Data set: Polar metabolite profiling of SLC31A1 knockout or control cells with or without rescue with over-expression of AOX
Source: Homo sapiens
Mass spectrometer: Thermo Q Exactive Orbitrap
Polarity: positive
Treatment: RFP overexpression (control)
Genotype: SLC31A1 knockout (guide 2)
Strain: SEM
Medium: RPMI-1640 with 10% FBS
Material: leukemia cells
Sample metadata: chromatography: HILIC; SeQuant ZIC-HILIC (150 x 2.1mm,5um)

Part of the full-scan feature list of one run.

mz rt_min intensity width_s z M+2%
875.769 17.94 6.8e5 15 - -
316.919 17.94 6.8e5 25 - -
948.757 17.94 6.3e5 19 1 -
932.700 17.94 6.2e5 9 - -
603.818 17.94 4.3e5 19 - -
128.991 17.97 8.7e5 15 - -
687.795 17.97 4.6e5 19 - -
422.884 17.97 4.3e5 25 - -
128.958 17.99 2.6e6 31 - -
610.860 17.99 1.6e6 22 - -
685.823 17.99 7.8e5 18 - -
979.761 17.99 6.2e5 16 - -
937.773 17.99 5.8e5 16 - -
926.781 17.99 4.7e5 16 - -
128.963 17.99 4.3e5 31 - -
209.973 17.99 4.3e5 28 - -
581.835 18.02 5.1e5 18 - -
425.867 18.02 5.1e5 26 - -
442.899 18.02 4.2e5 22 - -
128.993 18.04 8.7e5 7 - -
128.915 18.07 8.4e5 22 - -
104.008 18.07 5.2e5 29 - -
128.949 18.09 2.1e6 25 - -
128.949 18.09 1.2e6 10 - -
144.927 18.12 2.1e6 6 - -
128.960 18.12 1.7e6 25 - -
128.961 18.12 5.9e5 31 - -
356.855 18.26 3.4e6 15 1 5
396.847 18.26 2.4e6 12 1 6
462.819 18.26 1.2e6 13 - -
74.096 18.26 8.1e5 111 - -
502.812 18.26 6.3e5 13 - -
568.782 18.26 5.8e5 12 1 11
440.837 18.26 5.7e5 15 - -
290.884 18.29 6.9e6 15 1 7
334.873 18.29 1.2e6 15 1 -
418.855 18.29 7.1e5 15 - -
480.856 18.29 5.3e5 15 - -
502.838 18.29 4.2e5 13 - -
250.891 18.31 9.8e6 18 1 7
